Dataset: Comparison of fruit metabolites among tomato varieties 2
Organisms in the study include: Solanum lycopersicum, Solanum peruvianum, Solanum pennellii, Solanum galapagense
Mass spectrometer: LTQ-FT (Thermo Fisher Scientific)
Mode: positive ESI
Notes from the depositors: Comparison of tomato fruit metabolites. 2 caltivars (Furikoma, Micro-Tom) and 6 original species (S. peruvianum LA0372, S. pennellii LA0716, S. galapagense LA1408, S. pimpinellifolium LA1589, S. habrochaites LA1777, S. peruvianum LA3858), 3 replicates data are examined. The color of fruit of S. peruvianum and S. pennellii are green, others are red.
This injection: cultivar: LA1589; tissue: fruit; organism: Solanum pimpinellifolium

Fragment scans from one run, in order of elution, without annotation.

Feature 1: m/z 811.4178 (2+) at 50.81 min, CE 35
'666.227': 0.10
'680.244': 0.39
'680.972': 0.10
'723.050': 0.12
'736.876': 1.00
'788.556': 0.18
'793.844': 0.08
'1066.352': 0.07
'1164.501': 0.09
'1165.518': 0.15

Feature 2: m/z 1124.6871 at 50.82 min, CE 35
'995.595': 0.06
'1038.625': 0.03
'1066.507': 1.00
'1067.633': 0.03
'1096.562': 0.03
'1105.999': 0.03
'1106.646': 0.22

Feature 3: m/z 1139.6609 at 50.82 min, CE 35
'1010.594': 0.04
'1081.523': 1.00
'1082.663': 0.03
'1111.544': 0.04
'1121.563': 0.39

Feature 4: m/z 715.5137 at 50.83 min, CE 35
'574.354': 1.00

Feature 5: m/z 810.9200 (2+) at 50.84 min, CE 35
'666.096': 0.12
'680.066': 0.47
'722.640': 0.14
'736.508': 1.00
'737.430': 0.10
'788.173': 0.24
'793.151': 0.08
'1065.515': 0.09
'1164.498': 0.16
'1165.534': 0.10

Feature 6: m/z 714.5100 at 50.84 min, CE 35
'573.373': 1.00

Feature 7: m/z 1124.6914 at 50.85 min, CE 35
'994.781': 0.04
'995.588': 0.06
'1038.602': 0.04
'1065.589': 0.36
'1066.596': 1.00
'1096.665': 0.03
'1105.755': 0.10
'1106.618': 0.21

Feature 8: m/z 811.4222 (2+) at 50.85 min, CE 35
'666.544': 0.11
'679.957': 0.12
'680.574': 0.39
'722.962': 0.15
'736.297': 0.12
'737.027': 1.00
'788.299': 0.14
'789.083': 0.08
'793.606': 0.08
'1165.496': 0.14

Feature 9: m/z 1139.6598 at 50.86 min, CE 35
'1010.488': 0.04
'1081.551': 1.00
'1082.569': 0.04
'1111.616': 0.03
'1121.615': 0.40

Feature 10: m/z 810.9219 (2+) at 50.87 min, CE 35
'665.857': 0.16
'666.570': 0.12
'679.830': 0.47
'680.448': 0.44
'736.261': 1.00
'736.956': 0.81
'788.071': 0.27
'1065.464': 0.13
'1164.445': 0.26
'1165.472': 0.15

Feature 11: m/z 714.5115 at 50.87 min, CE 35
'573.374': 1.00

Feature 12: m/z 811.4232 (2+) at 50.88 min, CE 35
'666.528': 0.12
'679.819': 0.09
'680.497': 0.63
'723.014': 0.14
'736.788': 1.00
'737.572': 0.36
'788.502': 0.24
'1164.503': 0.09
'1165.534': 0.19
'1222.424': 0.09

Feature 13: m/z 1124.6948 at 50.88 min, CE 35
'995.619': 0.06
'1038.656': 0.04
'1065.837': 0.25
'1066.638': 1.00
'1067.656': 0.03
'1096.794': 0.03
'1105.961': 0.04
'1106.663': 0.27

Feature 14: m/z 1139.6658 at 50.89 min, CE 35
'1010.494': 0.04
'1081.524': 1.00
'1121.565': 0.36

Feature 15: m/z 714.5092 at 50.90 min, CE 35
'573.403': 1.00

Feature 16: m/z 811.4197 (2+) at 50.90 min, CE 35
'666.228': 0.17
'680.270': 0.53
'680.997': 0.20
'722.794': 0.13
'736.755': 1.00
'737.498': 0.39
'788.523': 0.29
'793.678': 0.10
'1165.532': 0.20
'1222.610': 0.09

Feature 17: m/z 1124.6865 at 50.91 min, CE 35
'995.545': 0.07
'1038.654': 0.04
'1065.820': 0.27
'1066.634': 1.00
'1096.566': 0.05
'1106.050': 0.07
'1106.657': 0.21

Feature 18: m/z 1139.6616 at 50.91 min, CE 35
'1010.548': 0.03
'1011.654': 0.03
'1081.514': 0.54
'1082.565': 1.00
'1112.636': 0.03
'1121.551': 0.19
'1122.580': 0.43

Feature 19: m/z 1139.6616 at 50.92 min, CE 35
'1010.489': 0.04
'1053.551': 0.04
'1081.528': 1.00
'1121.547': 0.38

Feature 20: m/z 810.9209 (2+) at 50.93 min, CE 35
'666.005': 0.24
'679.784': 0.55
'680.456': 0.40
'722.644': 0.24
'736.309': 1.00
'736.957': 0.82
'788.078': 0.35
'1164.491': 0.28
'1165.459': 0.14
'1221.487': 0.13

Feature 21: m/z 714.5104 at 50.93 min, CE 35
'573.468': 1.00

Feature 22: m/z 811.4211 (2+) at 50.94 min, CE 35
'666.251': 0.15
'680.247': 0.46
'680.954': 0.17
'722.698': 0.13
'727.993': 0.09
'736.811': 1.00
'737.530': 0.37
'788.324': 0.23
'1165.541': 0.18
'1222.559': 0.09

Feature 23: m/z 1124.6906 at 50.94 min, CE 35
'994.667': 0.05
'995.637': 0.07
'1038.657': 0.04
'1065.611': 0.64
'1066.589': 1.00
'1096.664': 0.04
'1105.637': 0.13
'1106.626': 0.26

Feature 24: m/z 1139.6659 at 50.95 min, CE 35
'1010.477': 0.04
'1053.631': 0.03
'1081.568': 1.00
'1121.594': 0.39

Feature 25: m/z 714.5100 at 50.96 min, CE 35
'573.417': 1.00

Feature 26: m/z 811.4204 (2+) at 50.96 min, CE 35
'666.593': 0.13
'680.247': 0.52
'680.952': 0.18
'722.814': 0.11
'736.776': 1.00
'737.504': 0.32
'788.524': 0.27
'793.675': 0.11
'1164.560': 0.09
'1165.490': 0.17

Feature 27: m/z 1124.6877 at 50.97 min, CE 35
'994.642': 0.04
'995.596': 0.07
'1038.602': 0.03
'1065.540': 0.50
'1066.585': 1.00
'1096.710': 0.04
'1105.737': 0.14
'1106.623': 0.23

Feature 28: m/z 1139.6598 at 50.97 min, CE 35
'1010.525': 0.04
'1081.573': 1.00
'1121.550': 0.38

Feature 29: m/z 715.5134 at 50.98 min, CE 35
'573.426': 0.16
'574.423': 1.00

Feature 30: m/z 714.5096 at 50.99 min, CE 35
'573.477': 1.00
